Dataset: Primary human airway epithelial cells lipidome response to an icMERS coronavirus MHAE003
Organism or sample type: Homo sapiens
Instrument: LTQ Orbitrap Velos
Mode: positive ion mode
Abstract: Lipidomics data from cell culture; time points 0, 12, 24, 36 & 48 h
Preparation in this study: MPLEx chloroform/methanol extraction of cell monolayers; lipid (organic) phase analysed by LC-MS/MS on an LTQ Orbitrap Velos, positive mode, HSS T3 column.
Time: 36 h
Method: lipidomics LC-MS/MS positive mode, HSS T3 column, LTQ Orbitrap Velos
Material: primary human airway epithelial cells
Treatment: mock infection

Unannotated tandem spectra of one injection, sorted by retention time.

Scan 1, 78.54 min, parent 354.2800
<peaks>
103.1414 (rel. int. 100)
175.1617 (rel. int. 61)
337.4167 (rel. int. 42)
175.8123 (rel. int. 5)
</peaks>

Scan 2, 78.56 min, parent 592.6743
<peaks>
574.7155 (rel. int. 100)
575.6227 (rel. int. 76)
</peaks>

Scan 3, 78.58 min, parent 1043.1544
<peaks>
1025.3567 (rel. int. 100)
1026.3854 (rel. int. 93)
958.7070 (rel. int. 14)
1013.6276 (rel. int. 12)
983.3171 (rel. int. 12)
985.3094 (rel. int. 11)
930.2081 (rel. int. 9)
839.0044 (rel. int. 9)
984.1025 (rel. int. 9)
987.3263 (rel. int. 8)
</peaks>

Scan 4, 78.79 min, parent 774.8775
<peaks>
774.8791 (rel. int. 100)
775.1641 (rel. int. 1)
775.2950 (rel. int. 1)
775.0975 (rel. int. 1)
775.2292 (rel. int. 1)
774.5786 (rel. int. 1)
774.5150 (rel. int. 1)
775.3603 (rel. int. 1)
774.6353 (rel. int. 1)
774.4490 (rel. int. 1)
</peaks>

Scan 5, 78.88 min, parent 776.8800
<peaks>
776.3534 (rel. int. 100)
776.9996 (rel. int. 50)
</peaks>

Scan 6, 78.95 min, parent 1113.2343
<peaks>
1113.2208 (rel. int. 100)
184.0730 (rel. int. 14)
1003.6133 (rel. int. 7)
300.9496 (rel. int. 6)
1067.8081 (rel. int. 6)
370.2556 (rel. int. 6)
741.7225 (rel. int. 6)
595.6207 (rel. int. 6)
392.0058 (rel. int. 5)
434.3816 (rel. int. 5)
</peaks>

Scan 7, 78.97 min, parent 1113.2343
<peaks>
1095.5646 (rel. int. 100)
1096.6840 (rel. int. 11)
861.0530 (rel. int. 11)
1083.5175 (rel. int. 10)
1076.0792 (rel. int. 8)
964.0341 (rel. int. 8)
1028.7196 (rel. int. 8)
845.2196 (rel. int. 7)
952.6494 (rel. int. 7)
1011.9554 (rel. int. 7)
</peaks>

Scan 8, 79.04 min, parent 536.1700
<peaks>
299.0614 (rel. int. 100)
476.8696 (rel. int. 69)
281.0508 (rel. int. 53)
415.0360 (rel. int. 50)
149.0447 (rel. int. 43)
417.8566 (rel. int. 38)
359.0284 (rel. int. 16)
344.9761 (rel. int. 15)
167.0552 (rel. int. 15)
320.9189 (rel. int. 15)
</peaks>

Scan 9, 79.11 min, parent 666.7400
<peaks>
666.7405 (rel. int. 100)
353.3973 (rel. int. 87)
352.3940 (rel. int. 67)
647.7266 (rel. int. 49)
648.7303 (rel. int. 16)
354.4004 (rel. int. 12)
357.3922 (rel. int. 10)
356.3889 (rel. int. 8)
339.3815 (rel. int. 4)
338.3784 (rel. int. 3)
</peaks>

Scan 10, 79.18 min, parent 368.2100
<peaks>
323.3492 (rel. int. 100)
238.1715 (rel. int. 97)
334.2413 (rel. int. 96)
283.2440 (rel. int. 94)
175.2013 (rel. int. 89)
269.7056 (rel. int. 88)
167.0391 (rel. int. 81)
291.8815 (rel. int. 73)
224.1956 (rel. int. 72)
284.0286 (rel. int. 64)
</peaks>

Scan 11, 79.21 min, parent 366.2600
<peaks>
349.3431 (rel. int. 100)
324.3138 (rel. int. 32)
296.6809 (rel. int. 26)
279.2612 (rel. int. 24)
322.8450 (rel. int. 22)
321.7195 (rel. int. 20)
250.1926 (rel. int. 20)
212.0738 (rel. int. 14)
331.3309 (rel. int. 13)
269.2593 (rel. int. 11)
</peaks>

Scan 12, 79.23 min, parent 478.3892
<peaks>
460.5156 (rel. int. 100)
461.5590 (rel. int. 56)
419.7626 (rel. int. 23)
418.4310 (rel. int. 21)
393.2687 (rel. int. 21)
404.6869 (rel. int. 15)
420.7277 (rel. int. 11)
442.4359 (rel. int. 10)
415.4245 (rel. int. 9)
394.1083 (rel. int. 8)
</peaks>

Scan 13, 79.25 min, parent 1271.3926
<peaks>
664.7310 (rel. int. 100)
608.6687 (rel. int. 99)
352.3929 (rel. int. 30)
636.7037 (rel. int. 14)
296.3328 (rel. int. 9)
646.7251 (rel. int. 8)
590.6566 (rel. int. 5)
1265.1477 (rel. int. 4)
356.3865 (rel. int. 3)
136.1222 (rel. int. 3)
</peaks>

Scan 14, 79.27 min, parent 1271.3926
<peaks>
664.9505 (rel. int. 100)
608.8418 (rel. int. 79)
637.0427 (rel. int. 12)
1254.7330 (rel. int. 6)
609.7589 (rel. int. 3)
580.9120 (rel. int. 2)
</peaks>

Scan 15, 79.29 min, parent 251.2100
<peaks>
154.1926 (rel. int. 100)
233.2836 (rel. int. 40)
234.2505 (rel. int. 20)
153.1855 (rel. int. 13)
193.2453 (rel. int. 11)
124.1681 (rel. int. 8)
180.1891 (rel. int. 8)
209.2292 (rel. int. 5)
215.2734 (rel. int. 5)
175.2174 (rel. int. 3)
</peaks>

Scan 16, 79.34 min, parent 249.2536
<peaks>
132.1519 (rel. int. 100)
</peaks>

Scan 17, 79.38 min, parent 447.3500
<peaks>
289.2738 (rel. int. 100)
141.1373 (rel. int. 68)
431.2794 (rel. int. 54)
307.3358 (rel. int. 31)
430.3921 (rel. int. 23)
387.3361 (rel. int. 6)
149.0719 (rel. int. 5)
362.2118 (rel. int. 5)
290.2480 (rel. int. 4)
287.1476 (rel. int. 3)
</peaks>

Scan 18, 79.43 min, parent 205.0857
<peaks>
149.1436 (rel. int. 100)
164.1731 (rel. int. 16)
149.9173 (rel. int. 15)
131.1198 (rel. int. 12)
73.9008 (rel. int. 10)
135.1469 (rel. int. 9)
123.1405 (rel. int. 5)
198.1557 (rel. int. 2)
</peaks>

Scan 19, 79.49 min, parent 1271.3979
<peaks>
1253.6210 (rel. int. 100)
1225.6672 (rel. int. 15)
712.8666 (rel. int. 13)
923.0837 (rel. int. 12)
1211.6293 (rel. int. 12)
607.0664 (rel. int. 12)
684.7373 (rel. int. 11)
681.4432 (rel. int. 11)
1254.7354 (rel. int. 10)
1173.6201 (rel. int. 9)
</peaks>

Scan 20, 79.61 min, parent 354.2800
<peaks>
175.1904 (rel. int. 100)
337.3976 (rel. int. 56)
118.1529 (rel. int. 34)
335.7125 (rel. int. 4)
294.3460 (rel. int. 3)
</peaks>

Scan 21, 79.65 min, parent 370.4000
<peaks>
353.4141 (rel. int. 100)
329.2475 (rel. int. 49)
328.4040 (rel. int. 36)
310.2785 (rel. int. 31)
311.1598 (rel. int. 29)
312.3289 (rel. int. 29)
285.2040 (rel. int. 28)
313.3251 (rel. int. 21)
195.1933 (rel. int. 16)
295.2917 (rel. int. 11)
</peaks>

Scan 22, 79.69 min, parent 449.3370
<peaks>
432.5094 (rel. int. 100)
433.3821 (rel. int. 42)
413.6784 (rel. int. 36)
349.3978 (rel. int. 35)
388.7824 (rel. int. 30)
365.2820 (rel. int. 26)
364.3900 (rel. int. 25)
393.3767 (rel. int. 22)
440.3366 (rel. int. 21)
434.2850 (rel. int. 20)
</peaks>

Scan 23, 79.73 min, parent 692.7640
<peaks>
676.0054 (rel. int. 100)
674.9778 (rel. int. 93)
380.6521 (rel. int. 13)
634.7722 (rel. int. 6)
633.7059 (rel. int. 5)
632.8592 (rel. int. 5)
</peaks>

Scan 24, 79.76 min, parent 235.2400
<peaks>
217.2263 (rel. int. 100)
178.2099 (rel. int. 93)
193.1436 (rel. int. 81)
175.1581 (rel. int. 42)
153.1923 (rel. int. 42)
136.1466 (rel. int. 19)
165.0677 (rel. int. 17)
135.1812 (rel. int. 13)
121.0824 (rel. int. 8)
178.9756 (rel. int. 7)
</peaks>

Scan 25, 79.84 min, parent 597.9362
<peaks>
581.5921 (rel. int. 100)
579.7244 (rel. int. 77)
580.5955 (rel. int. 62)
513.4690 (rel. int. 50)
537.6132 (rel. int. 43)
540.3661 (rel. int. 25)
539.5082 (rel. int. 22)
538.6084 (rel. int. 21)
553.5140 (rel. int. 18)
512.6127 (rel. int. 15)
</peaks>

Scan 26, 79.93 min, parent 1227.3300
<peaks>
1210.7557 (rel. int. 100)
1209.5511 (rel. int. 57)
607.0033 (rel. int. 34)
1167.1367 (rel. int. 26)
1168.0775 (rel. int. 23)
677.6803 (rel. int. 21)
1219.1537 (rel. int. 17)
1192.7299 (rel. int. 14)
1193.4836 (rel. int. 13)
1183.9294 (rel. int. 13)
</peaks>

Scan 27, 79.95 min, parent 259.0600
<peaks>
162.2065 (rel. int. 100)
241.2945 (rel. int. 87)
217.2538 (rel. int. 50)
229.2160 (rel. int. 46)
242.2820 (rel. int. 43)
200.0217 (rel. int. 41)
199.2337 (rel. int. 33)
223.0121 (rel. int. 18)
203.2532 (rel. int. 17)
201.1617 (rel. int. 16)
</peaks>

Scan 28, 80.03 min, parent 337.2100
<peaks>
319.3755 (rel. int. 100)
280.2455 (rel. int. 23)
277.3372 (rel. int. 21)
320.3684 (rel. int. 20)
295.3397 (rel. int. 16)
279.2699 (rel. int. 12)
238.2926 (rel. int. 11)
309.3225 (rel. int. 7)
151.1778 (rel. int. 6)
207.1439 (rel. int. 5)
</peaks>

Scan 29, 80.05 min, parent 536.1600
<peaks>
417.8570 (rel. int. 100)
476.8700 (rel. int. 50)
299.0616 (rel. int. 47)
320.9192 (rel. int. 29)
281.0510 (rel. int. 26)
358.8437 (rel. int. 26)
149.0448 (rel. int. 24)
415.0365 (rel. int. 14)
344.9760 (rel. int. 14)
302.9085 (rel. int. 13)
</peaks>

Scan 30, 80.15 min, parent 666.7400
<peaks>
666.7398 (rel. int. 100)
353.3968 (rel. int. 35)
352.3936 (rel. int. 26)
647.7261 (rel. int. 25)
648.7297 (rel. int. 8)
354.4000 (rel. int. 5)
357.3917 (rel. int. 4)
356.3882 (rel. int. 3)
</peaks>
